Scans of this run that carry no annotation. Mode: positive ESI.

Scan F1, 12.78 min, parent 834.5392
#Mass|Int.
249.113|21.4
277.106|36.7
295.118|60.4
296.122|14.1
334.166|31.6
658.431|15.7
659.446|14.2
718.455|13.1
771.551|21.9
773.511|15.8
830.570|100.0
831.580|95.4
832.583|71.9
834.548|58.6

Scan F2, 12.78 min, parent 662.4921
#Mass|Int.
295.191|9.5
308.186|11.4
336.178|12.2
354.190|14.3
420.304|11.2
421.298|10.5
438.244|20.9
448.313|9.0
449.291|8.4
550.364|49.7
551.369|13.5
659.469|9.5
660.469|14.7
662.496|100.0

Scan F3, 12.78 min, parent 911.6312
#Mass|Int.
354.169|27.3
360.182|70.2
378.189|24.6
388.244|25.7
415.234|30.2
418.183|74.7
572.392|28.9
744.465|30.9
796.558|24.2
854.572|32.3
855.576|35.9
856.589|54.0
857.604|28.2
911.625|100.0

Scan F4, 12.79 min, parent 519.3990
#Mass|Int.
237.148|15.6
378.197|8.1
458.301|8.0
517.365|14.7
519.403|100.0

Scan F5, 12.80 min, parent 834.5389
#Mass|Int.
231.104|10.0
249.111|22.6
277.107|28.7
278.106|14.0
288.159|19.9
295.116|43.8
334.168|15.9
352.172|13.0
771.559|12.3
773.514|17.3
830.574|72.6
831.580|100.0
832.579|55.0
834.543|64.5

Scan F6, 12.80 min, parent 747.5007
#Mass|Int.
693.351|4.8
709.382|100.0
710.386|38.4
711.382|29.3
712.378|3.1
744.539|3.2
747.498|5.4

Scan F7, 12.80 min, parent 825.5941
#Mass|Int.
330.172|34.1
332.151|32.1
334.165|48.7
374.163|75.4
477.316|54.8
656.410|48.1
658.432|37.9
716.426|41.6
768.534|100.0
769.539|51.3
770.557|90.0
823.549|38.5
823.585|48.3
825.593|67.1

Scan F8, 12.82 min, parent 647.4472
#Mass|Int.
190.121|2.4
245.119|1.3
347.179|1.4
405.192|1.5
423.200|9.8
424.203|2.0
461.250|1.2
475.305|1.3
479.264|2.6
535.325|24.6
536.331|6.0
537.333|2.8
645.489|1.7
647.451|100.0

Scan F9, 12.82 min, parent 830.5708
#Mass|Int.
231.107|5.0
277.108|7.6
288.159|6.2
295.117|19.7
316.150|6.4
334.164|13.9
374.165|5.1
658.424|6.0
768.536|8.3
769.539|5.1
770.555|17.6
771.552|6.1
828.565|55.7
830.576|100.0

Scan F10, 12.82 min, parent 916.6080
#Mass|Int.
293.172|6.0
308.174|6.0
314.172|7.3
321.135|6.1
358.153|6.1
360.182|11.1
378.193|11.2
747.424|5.8
854.575|5.8
856.587|20.8
912.643|10.5
913.660|6.3
914.595|32.6
916.610|100.0

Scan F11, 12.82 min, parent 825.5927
#Mass|Int.
242.154|24.2
288.162|30.5
334.168|57.9
346.161|25.8
374.164|42.7
477.316|30.7
656.413|34.7
710.532|28.0
768.537|62.7
769.540|32.7
770.553|54.7
822.716|27.5
823.643|27.3
825.598|100.0

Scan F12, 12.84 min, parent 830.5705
#Mass|Int.
277.106|7.9
288.158|7.3
295.117|16.1
334.165|20.1
335.165|7.0
352.175|5.0
374.163|4.7
656.409|4.2
658.432|4.5
768.535|6.9
770.546|12.9
771.556|7.5
828.558|32.7
830.574|100.0

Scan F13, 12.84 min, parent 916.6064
#Mass|Int.
321.133|10.0
400.174|11.7
578.296|7.8
607.248|7.3
639.268|7.2
800.565|8.0
855.578|7.1
856.594|16.3
857.598|12.1
912.634|9.6
913.643|14.4
914.600|29.8
914.688|7.4
916.612|100.0

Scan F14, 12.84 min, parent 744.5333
#Mass|Int.
118.121|10.8
205.087|10.5
251.089|59.7
252.097|12.3
269.100|11.4
630.400|17.1
631.405|13.6
632.416|14.5
635.373|13.3
687.483|11.4
693.351|10.5
709.378|77.7
742.523|68.2
744.535|100.0

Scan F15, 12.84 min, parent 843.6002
#Mass|Int.
217.104|28.1
323.160|19.5
346.157|12.8
436.297|10.4
537.344|11.3
541.330|9.6
671.463|11.1
672.456|14.0
783.596|18.2
784.585|22.9
785.603|12.0
841.589|15.2
841.672|11.0
843.607|100.0

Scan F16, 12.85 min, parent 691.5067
#Mass|Int.
164.096|9.2
309.139|7.0
365.233|5.3
369.229|5.7
380.315|10.9
411.271|4.9
412.257|5.5
461.280|5.3
687.464|7.9
688.481|8.2
688.535|10.6
689.442|9.1
689.506|14.9
691.507|100.0

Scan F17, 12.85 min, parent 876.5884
#Mass|Int.
533.255|6.6
534.258|9.4
592.266|3.5
593.274|19.2
594.278|26.0
595.282|8.9
871.575|3.5
872.578|100.0
873.580|78.8
874.582|16.7

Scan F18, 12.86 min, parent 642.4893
#Mass|Int.
161.055|26.5
181.048|37.0
207.067|37.5
209.083|35.7
210.079|27.3
213.077|34.6
235.063|42.4
253.072|90.9
309.134|72.4
328.152|30.6
383.206|41.6
423.199|26.5
455.332|40.5
535.325|100.0

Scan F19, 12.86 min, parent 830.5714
#Mass|Int.
288.156|7.5
295.118|4.8
306.168|4.5
316.155|6.5
334.165|14.6
598.411|4.0
658.423|6.6
710.533|4.4
718.444|5.9
768.531|5.1
770.552|19.9
771.554|7.7
828.555|19.2
830.574|100.0

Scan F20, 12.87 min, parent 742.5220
#Mass|Int.
205.086|33.3
223.095|10.9
233.082|26.7
251.091|100.0
269.104|14.0
308.151|11.4
518.270|9.6
575.353|18.6
630.396|17.8
632.409|11.4
633.415|13.7
635.371|19.8
687.478|22.0
742.522|81.6

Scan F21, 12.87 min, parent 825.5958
#Mass|Int.
242.153|26.4
270.145|23.5
288.155|22.8
306.168|40.6
332.148|31.0
334.164|100.0
352.172|30.8
658.427|27.7
710.529|27.3
718.448|29.9
769.569|24.8
770.553|88.2
771.548|25.7
825.596|78.1

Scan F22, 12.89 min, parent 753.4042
#Mass|Int.
693.347|6.6
695.344|3.5
709.380|100.0
710.384|58.0
711.379|98.7
712.381|35.1
713.385|8.9
749.514|3.2

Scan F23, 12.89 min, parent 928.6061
#Mass|Int.
326.174|13.9
344.188|17.2
372.180|12.0
373.181|6.9
390.189|15.4
573.057|7.0
648.203|7.4
756.467|10.8
868.591|12.6
869.600|12.0
871.632|8.0
925.654|12.4
926.645|9.6
928.607|100.0

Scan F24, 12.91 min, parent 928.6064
#Mass|Int.
280.169|4.6
298.181|5.0
326.175|4.6
344.183|6.1
372.180|10.8
390.190|14.4
391.200|4.1
696.444|4.0
756.461|5.8
868.588|12.5
869.601|6.6
925.639|5.1
926.671|3.9
928.611|100.0

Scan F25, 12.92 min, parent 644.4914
#Mass|Int.
193.050|33.4
195.066|43.8
211.061|64.1
213.075|37.8
391.280|36.3
423.197|27.8
475.307|38.1
477.316|22.8
535.323|100.0
536.332|24.4
537.334|21.9
587.434|24.7
641.339|31.2
644.491|52.8

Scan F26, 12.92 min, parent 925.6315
#Mass|Int.
217.104|48.7
344.183|53.3
390.193|100.0
391.198|39.5
640.491|39.0
649.313|38.5
847.644|51.8
868.587|66.7
869.602|41.5
922.017|85.6
922.626|44.6
923.538|50.2
923.646|86.7
925.641|67.2

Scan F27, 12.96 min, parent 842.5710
#Mass|Int.
122.095|11.1
300.157|15.3
318.171|10.2
319.172|6.1
328.152|8.7
329.159|5.6
346.165|29.2
364.176|8.8
365.182|6.1
610.408|6.3
670.424|10.0
782.555|12.0
783.551|10.8
842.577|100.0

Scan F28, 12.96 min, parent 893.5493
#Mass|Int.
146.118|7.0
333.328|4.6
538.236|7.6
539.241|100.0
540.246|37.6
541.242|10.8
556.235|4.3
570.247|5.3
614.261|4.7
615.255|14.4
889.583|4.6
890.916|4.6
891.641|6.2
893.555|67.3

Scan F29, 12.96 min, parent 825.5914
#Mass|Int.
122.097|17.0
227.196|16.4
286.141|23.8
332.149|15.1
334.163|22.2
352.176|13.7
417.303|17.4
477.321|30.8
478.320|14.2
486.358|25.4
769.544|14.0
770.552|23.8
823.557|19.3
825.594|100.0

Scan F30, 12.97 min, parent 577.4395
#Mass|Int.
161.139|3.7
295.189|17.4
296.188|2.4
535.400|9.5
537.251|2.6
575.380|7.0
575.440|4.2
577.445|100.0

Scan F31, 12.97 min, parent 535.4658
#Mass|Int.
163.025|6.5
281.299|3.9
282.279|14.2
319.782|4.8
453.785|4.1
471.817|5.8
489.794|7.8
533.364|8.5
533.430|4.9
535.469|100.0

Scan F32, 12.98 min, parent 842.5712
#Mass|Int.
282.146|9.0
300.157|11.6
318.171|14.1
328.155|9.8
346.165|38.2
347.169|9.8
364.174|12.0
670.423|10.1
722.538|5.7
730.452|6.1
782.558|13.4
783.555|7.5
784.561|5.0
842.574|100.0

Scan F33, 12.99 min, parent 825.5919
#Mass|Int.
316.154|17.2
332.150|17.1
418.310|16.8
477.316|37.5
478.324|17.0
486.354|20.1
558.483|13.9
653.454|14.1
661.461|16.6
822.722|21.9
823.544|20.3
823.576|27.1
823.717|22.5
825.594|100.0

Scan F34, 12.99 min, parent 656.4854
#Mass|Int.
151.076|13.7
179.068|15.7
197.084|17.9
207.063|18.9
225.075|100.0
227.077|12.6
243.091|13.2
337.206|14.0
377.197|16.8
437.213|37.3
467.335|38.0
546.372|17.2
549.338|69.9
656.485|54.2

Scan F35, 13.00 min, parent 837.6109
#Mass|Int.
277.108|24.4
300.159|40.7
318.169|26.7
328.151|34.8
346.165|100.0
364.175|29.2
476.297|18.6
670.423|34.4
730.450|21.4
782.555|51.0
783.560|20.5
833.547|31.2
834.546|27.1
835.561|25.7

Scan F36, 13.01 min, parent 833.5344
#Mass|Int.
249.113|19.7
259.096|27.8
277.106|43.3
278.109|9.9
295.116|50.3
346.162|31.8
364.176|24.2
476.298|17.3
607.346|9.2
719.475|12.6
829.594|13.2
830.585|32.6
831.591|100.0
833.542|63.3

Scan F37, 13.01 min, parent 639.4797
#Mass|Int.
133.062|5.2
151.073|10.3
179.070|26.8
197.081|15.0
207.065|13.5
225.076|100.0
226.079|12.8
243.082|5.1
265.129|6.6
337.203|7.3
355.212|8.4
467.338|19.5
468.345|7.9
636.432|5.9

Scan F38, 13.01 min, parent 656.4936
#Mass|Int.
151.074|15.5
179.070|29.3
197.081|15.6
207.064|20.6
225.076|100.0
377.196|19.0
432.233|16.4
437.219|26.5
467.337|31.9
468.338|14.6
489.317|24.0
549.340|60.3
601.440|13.3
656.484|64.9

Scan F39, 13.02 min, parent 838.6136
#Mass|Int.
254.154|13.5
272.163|10.0
282.147|13.8
300.158|33.3
318.170|33.7
328.155|21.4
346.165|100.0
347.169|15.8
364.175|33.3
670.431|24.3
722.531|14.8
730.450|19.5
782.554|53.1
783.564|18.2

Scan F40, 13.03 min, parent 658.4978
#Mass|Int.
179.070|28.7
207.065|30.5
225.076|100.0
226.079|12.0
377.194|22.2
437.215|19.8
467.336|14.9
489.319|42.9
549.341|64.9
550.343|12.1
601.444|27.0
602.449|15.8
656.486|26.9
658.502|45.8

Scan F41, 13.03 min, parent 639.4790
#Mass|Int.
151.075|10.0
179.071|37.4
197.079|14.2
198.086|6.9
207.065|16.2
225.076|100.0
226.081|18.8
243.086|11.2
264.123|11.6
282.143|7.7
337.200|8.3
355.212|16.9
467.344|11.3
468.340|15.7

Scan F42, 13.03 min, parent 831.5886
#Mass|Int.
187.115|11.8
249.116|20.2
259.097|20.5
277.108|33.9
295.118|41.2
346.168|23.2
364.173|11.8
607.346|11.7
719.478|12.1
720.470|12.2
769.525|14.0
828.566|24.1
829.582|52.3
831.598|100.0

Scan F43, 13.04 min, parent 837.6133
#Mass|Int.
282.148|22.5
300.160|48.9
318.170|53.0
328.152|35.2
346.165|100.0
347.169|23.1
364.176|36.6
476.302|17.7
670.431|45.5
730.450|34.6
782.554|76.0
783.560|20.8
833.544|21.1
837.614|20.0

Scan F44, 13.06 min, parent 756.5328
#Mass|Int.
118.122|7.1
122.096|9.8
256.135|4.3
274.144|12.1
302.138|7.6
320.152|23.7
321.154|5.3
472.267|6.6
584.391|12.4
644.420|6.2
645.423|5.1
696.518|9.2
697.524|4.3
756.539|100.0

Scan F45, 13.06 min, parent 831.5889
#Mass|Int.
187.113|16.5
249.110|17.0
259.095|14.2
267.093|11.3
277.109|26.9
295.117|29.4
661.463|22.6
719.470|15.5
828.211|13.3
828.560|13.5
828.628|16.8
828.893|14.9
829.588|31.0
831.600|100.0

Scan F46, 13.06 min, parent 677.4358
#Mass|Int.
212.068|7.4
236.145|5.3
256.135|11.1
264.275|5.3
321.150|7.8
352.324|4.9
474.402|5.4
616.484|7.1
617.503|6.9
661.666|5.1
673.498|5.5
674.561|6.9
675.475|9.9
677.436|100.0

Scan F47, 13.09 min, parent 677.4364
#Mass|Int.
149.134|8.2
264.269|11.5
320.153|13.4
328.377|8.9
338.160|6.0
405.432|5.8
461.783|8.6
563.367|6.0
673.571|8.5
674.493|10.4
674.944|8.3
675.475|37.4
675.598|11.2
677.441|100.0

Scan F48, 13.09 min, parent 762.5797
#Mass|Int.
122.096|62.2
219.105|27.4
225.079|14.6
237.113|13.5
244.134|13.9
265.107|28.2
320.153|16.4
321.151|20.3
359.027|13.1
538.337|17.5
589.367|15.6
758.546|100.0
759.555|35.3
760.549|27.8

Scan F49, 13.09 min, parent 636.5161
#Mass|Int.
161.057|33.4
179.071|25.9
207.067|34.8
225.076|100.0
243.086|40.0
264.124|39.6
265.131|11.4
282.134|31.1
337.206|14.0
355.213|45.7
467.340|34.4
587.403|11.4
633.429|14.6
633.502|11.8

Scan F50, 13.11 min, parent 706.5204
#Mass|Int.
236.154|31.0
278.129|11.3
392.281|11.3
436.265|9.5
448.352|13.4
454.349|14.2
456.363|9.9
472.366|28.1
492.331|9.4
548.391|17.4
550.412|17.7
704.491|12.5
704.526|13.9
706.527|100.0

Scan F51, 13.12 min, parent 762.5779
#Mass|Int.
122.098|17.7
219.102|25.8
247.096|17.3
265.109|52.0
586.401|16.4
589.372|13.1
650.456|15.2
698.525|13.8
701.498|18.0
702.522|14.6
758.547|100.0
759.549|55.1
760.540|20.6
760.583|18.1

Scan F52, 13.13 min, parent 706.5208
#Mass|Int.
236.148|14.0
319.204|8.1
336.218|20.1
436.270|9.7
448.341|11.2
454.353|10.3
472.363|28.1
473.365|11.0
548.388|10.0
550.405|12.3
594.400|11.1
703.515|7.9
704.534|8.3
706.526|100.0

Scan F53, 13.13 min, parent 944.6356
#Mass|Int.
122.099|17.5
146.115|23.5
332.117|20.3
337.129|25.4
377.126|58.7
378.120|19.0
395.133|20.9
405.193|17.9
415.185|20.7
884.633|16.9
887.591|23.1
888.588|16.7
942.651|54.7
944.643|100.0

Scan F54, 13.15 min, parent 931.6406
#Mass|Int.
277.119|12.7
305.099|16.3
323.114|13.1
326.175|18.5
372.181|24.4
390.194|15.2
563.382|12.5
565.285|20.9
566.283|15.7
870.611|15.9
928.613|56.0
928.683|49.6
929.667|73.5
931.646|100.0

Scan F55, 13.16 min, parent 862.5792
#Mass|Int.
146.118|27.4
274.145|11.7
309.089|13.6
320.148|27.4
477.313|11.6
504.257|20.2
562.422|11.6
673.456|13.4
756.538|16.7
858.588|24.8
859.604|47.1
860.588|23.6
860.639|25.8
862.579|100.0

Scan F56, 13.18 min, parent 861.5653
#Mass|Int.
124.088|5.8
128.107|12.0
130.160|13.5
146.119|9.6
236.174|5.9
293.094|7.9
311.115|8.5
351.110|7.0
587.233|6.9
801.540|9.7
802.552|6.2
858.608|17.8
859.610|23.3
861.572|100.0

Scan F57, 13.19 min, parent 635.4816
#Mass|Int.
163.110|3.4
207.065|4.5
225.076|10.3
243.089|5.0
264.123|3.6
295.187|5.6
337.206|4.0
353.232|22.3
354.232|7.1
467.333|3.9
593.440|5.9
633.431|7.1
633.451|6.5
635.485|100.0

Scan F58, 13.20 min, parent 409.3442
#Mass|Int.
105.068|5.9
121.067|4.5
122.068|5.6
133.099|4.1
135.084|4.6
147.079|10.9
149.093|6.7
162.102|6.8
179.176|7.0
409.347|100.0

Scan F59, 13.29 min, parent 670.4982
#Mass|Int.
239.088|1.6
295.145|2.1
311.185|1.7
334.126|3.7
428.238|5.3
429.234|1.8
446.249|15.6
447.252|4.6
448.260|2.7
558.374|32.6
559.378|12.4
560.375|3.0
561.373|1.6
670.500|100.0

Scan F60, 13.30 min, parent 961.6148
#Mass|Int.
303.120|14.3
331.118|9.8
349.127|33.6
367.141|10.1
406.190|14.6
898.627|16.4
899.627|12.4
901.588|17.5
902.603|15.7
903.644|10.0
957.647|11.7
958.655|100.0
959.660|53.5
961.616|88.8

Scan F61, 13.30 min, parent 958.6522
#Mass|Int.
303.117|15.1
331.123|8.4
349.125|45.7
367.134|15.8
388.177|10.6
406.182|8.8
446.176|7.8
898.624|13.8
899.635|7.9
900.633|8.0
901.591|7.9
902.607|13.1
956.638|48.9
958.655|100.0

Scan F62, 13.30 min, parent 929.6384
#Mass|Int.
287.095|7.4
295.121|8.8
305.098|8.3
306.210|7.1
321.174|13.3
323.114|16.9
564.385|8.1
565.278|19.2
567.290|8.8
607.244|7.6
809.604|7.0
869.614|23.6
870.627|14.4
929.639|100.0

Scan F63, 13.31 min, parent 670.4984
#Mass|Int.
316.115|4.7
334.127|7.2
428.238|6.4
446.248|42.8
446.388|4.6
447.246|7.6
460.355|5.7
558.374|50.5
559.379|26.1
560.389|5.2
667.466|4.8
668.517|4.6
668.628|5.4
670.500|100.0

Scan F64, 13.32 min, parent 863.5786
#Mass|Int.
247.094|12.4
293.101|17.6
306.105|8.2
309.092|9.5
311.109|26.3
333.103|8.5
351.108|13.5
367.175|7.9
801.551|11.9
802.549|11.1
803.561|11.9
859.606|8.8
861.564|53.9
863.580|100.0

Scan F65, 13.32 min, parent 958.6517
#Mass|Int.
285.110|6.0
321.127|7.9
331.114|5.8
349.128|18.6
367.137|7.9
388.181|10.4
406.179|11.5
423.214|6.5
898.630|16.1
899.643|8.1
901.594|10.9
902.612|7.3
956.640|39.3
958.654|100.0

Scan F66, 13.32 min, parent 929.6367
#Mass|Int.
305.102|16.9
323.108|20.2
367.181|15.3
390.180|11.8
565.281|25.8
653.287|10.8
812.610|10.0
869.617|29.7
870.624|19.0
871.622|16.0
926.660|12.2
927.623|11.9
927.675|11.7
929.641|100.0

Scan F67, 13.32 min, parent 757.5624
#Mass|Int.
320.146|8.1
404.248|8.8
431.248|7.4
432.238|10.5
498.376|16.6
499.388|8.6
515.379|16.2
533.322|7.3
561.386|8.0
645.442|11.8
646.442|11.6
754.633|9.9
755.539|9.7
757.563|100.0

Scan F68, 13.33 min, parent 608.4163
#Mass|Int.
146.118|4.4
310.272|4.3
313.266|3.6
353.268|6.7
395.326|4.8
591.488|3.9
592.505|4.1
605.406|7.9
606.398|7.3
606.473|5.1
608.420|100.0

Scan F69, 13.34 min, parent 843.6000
#Mass|Int.
305.149|9.1
503.239|18.5
504.250|17.2
521.255|8.8
565.243|21.3
566.244|12.0
586.502|13.8
731.484|8.9
761.606|13.3
762.607|7.2
783.584|27.0
784.591|12.2
841.678|9.7
843.605|100.0

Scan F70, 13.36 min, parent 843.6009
#Mass|Int.
323.156|10.4
503.246|19.0
565.248|24.7
566.247|10.9
649.483|7.0
671.466|7.1
731.477|7.1
761.603|11.7
762.605|8.1
783.588|27.3
784.595|9.9
785.592|7.1
841.676|9.4
843.608|100.0

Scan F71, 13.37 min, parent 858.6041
#Mass|Int.
263.091|26.1
265.116|24.1
291.090|24.7
293.100|27.6
293.171|33.2
305.102|24.4
311.113|43.2
335.229|24.4
351.111|39.2
689.420|27.6
802.565|25.0
855.600|69.3
856.621|100.0
858.606|79.2

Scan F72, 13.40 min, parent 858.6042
#Mass|Int.
247.093|19.7
275.096|25.7
293.103|45.7
309.100|29.4
311.111|24.3
333.105|20.9
335.215|22.9
351.112|36.6
689.417|28.0
801.549|27.7
855.652|24.6
856.608|21.4
856.626|58.0
858.609|100.0

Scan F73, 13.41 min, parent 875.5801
#Mass|Int.
277.109|12.9
305.105|18.4
323.113|42.1
420.200|16.3
533.256|13.1
592.269|13.1
593.275|21.9
594.279|21.6
815.566|21.3
816.569|13.5
871.600|13.3
872.623|90.9
873.626|54.8
875.586|100.0

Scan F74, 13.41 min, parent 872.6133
#Mass|Int.
259.096|14.1
305.101|21.9
306.106|7.3
323.113|25.5
420.206|7.6
533.255|19.7
592.269|16.7
593.277|32.0
594.278|18.8
760.491|7.7
812.604|11.1
815.564|12.7
870.609|24.3
872.619|100.0

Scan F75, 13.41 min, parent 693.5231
#Mass|Int.
142.093|3.0
272.866|2.9
339.291|2.8
352.283|3.1
353.227|2.3
354.226|2.1
411.271|7.3
412.267|5.3
651.489|3.5
677.634|2.1
690.577|2.1
691.462|4.1
691.520|4.2
693.530|100.0

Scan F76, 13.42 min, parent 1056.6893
#Mass|Int.
146.114|3.2
352.194|4.2
398.199|13.9
400.198|3.7
426.204|3.4
444.202|11.4
445.206|6.4
518.275|6.3
996.667|6.8
997.701|6.4
998.640|3.5
999.732|4.4
1054.742|3.3
1056.694|100.0

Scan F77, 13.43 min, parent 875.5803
#Mass|Int.
259.099|9.5
287.091|6.5
305.104|19.9
323.114|47.7
324.116|7.2
420.205|8.5
593.279|13.7
703.443|6.9
812.603|8.4
815.565|13.2
871.596|7.7
872.622|58.0
873.627|39.0
875.588|100.0

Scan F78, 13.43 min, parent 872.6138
#Mass|Int.
259.101|7.2
305.102|15.2
323.112|28.9
362.159|9.4
374.195|7.1
533.255|8.3
592.268|11.9
593.274|29.2
703.444|7.1
812.599|11.6
815.563|16.9
816.568|7.8
870.609|32.9
872.622|100.0

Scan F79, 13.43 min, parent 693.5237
#Mass|Int.
324.289|2.4
352.273|2.0
353.232|2.1
353.288|3.6
369.229|2.0
411.268|12.7
412.275|5.7
420.292|2.0
652.540|2.2
689.546|3.3
690.521|2.1
690.968|2.5
691.469|2.6
693.526|100.0

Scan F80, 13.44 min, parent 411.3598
#Mass|Int.
124.086|7.8
149.099|6.8
161.097|11.4
163.110|9.2
411.361|100.0

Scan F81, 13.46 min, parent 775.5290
#Mass|Int.
193.085|6.4
221.079|5.9
247.059|5.4
265.069|9.5
267.086|25.6
285.096|5.5
391.282|5.6
493.278|5.8
605.406|8.8
663.408|15.8
664.410|9.1
665.415|6.6
717.523|8.3
775.534|100.0

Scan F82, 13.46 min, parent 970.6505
#Mass|Int.
122.095|8.2
136.117|8.5
372.180|16.5
373.181|7.8
418.186|33.9
419.187|9.6
609.465|8.6
693.358|9.2
858.528|13.7
910.626|20.6
911.634|17.7
966.632|8.5
967.721|11.5
970.661|100.0

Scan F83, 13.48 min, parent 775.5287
#Mass|Int.
193.083|4.1
221.080|10.3
249.074|8.6
265.069|7.6
267.086|19.7
283.077|5.1
285.093|4.7
551.287|4.5
663.407|17.5
664.407|4.5
665.432|7.2
717.533|5.7
718.534|5.3
775.532|100.0

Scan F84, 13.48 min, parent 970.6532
#Mass|Int.
344.190|6.2
354.165|8.6
362.156|6.6
363.202|5.9
372.181|5.1
374.184|5.5
400.175|5.8
418.184|22.0
910.632|13.1
911.635|10.7
912.656|7.7
967.509|5.2
967.701|5.4
970.658|100.0

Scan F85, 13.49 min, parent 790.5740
#Mass|Int.
243.167|7.1
287.090|6.2
302.213|6.5
305.097|9.8
323.116|7.9
366.210|6.2
509.305|7.4
548.391|8.6
678.458|12.9
679.455|11.2
787.549|7.1
788.539|10.3
788.634|16.6
790.580|100.0

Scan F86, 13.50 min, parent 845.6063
#Mass|Int.
207.100|15.8
279.086|14.2
297.098|7.9
323.159|7.9
649.471|7.2
673.464|9.0
733.484|8.9
783.582|18.1
784.588|7.5
785.596|13.3
786.589|7.2
842.649|9.7
843.611|35.5
845.611|100.0

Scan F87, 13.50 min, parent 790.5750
#Mass|Int.
323.110|5.0
436.268|4.6
548.389|7.3
549.404|7.0
575.399|3.4
678.457|9.8
679.457|7.4
709.407|4.5
729.523|4.1
732.540|3.4
765.105|3.8
787.585|5.4
788.618|6.8
790.582|100.0

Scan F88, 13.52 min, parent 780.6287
#Mass|Int.
148.118|7.0
221.082|9.4
231.075|7.0
249.077|17.1
267.087|16.0
285.086|9.5
639.481|6.6
717.527|9.1
721.461|7.2
776.531|11.2
777.547|100.0
778.552|63.9
778.655|7.3
780.629|26.9

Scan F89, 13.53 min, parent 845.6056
#Mass|Int.
207.102|7.5
235.097|5.8
279.087|16.9
297.101|7.0
565.236|5.5
673.458|5.5
733.490|11.0
734.487|6.5
785.590|10.2
786.594|6.7
842.652|7.3
843.616|12.5
843.652|12.6
845.613|100.0

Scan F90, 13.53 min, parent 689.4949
#Mass|Int.
147.118|7.4
149.061|8.7
151.040|6.7
163.149|6.7
253.104|12.7
353.120|12.4
411.265|6.4
465.244|13.3
466.247|9.9
577.367|25.0
578.382|18.0
686.542|7.0
687.514|56.8
689.498|100.0

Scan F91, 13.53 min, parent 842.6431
#Mass|Int.
207.103|42.5
235.098|32.5
261.075|64.0
279.088|80.3
297.102|27.5
503.249|24.0
565.252|27.2
673.464|22.5
733.485|46.2
734.499|29.2
785.593|47.5
786.595|33.5
839.696|25.0
842.644|100.0

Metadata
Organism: Cyanobacteria
Instrument: maXis
Preparation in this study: Crude extracts of field-collected cyanobacteria analysed by LC-MS/MS on a Bruker maXis instrument.
Study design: A crude extract library of field-collected marine cyanobacteria from Panama and the Red Sea, profiled by LC-MS/MS for natural product discovery. Each run is a different field collection, with no designed comparison between groups.
Material: field-collected marine cyanobacteria crude extract
Method: maXis LC-MS/MS
Study: Marine Cyanobacteria of Panamanian and Red Sea Origin
Tags: cyanobacteria
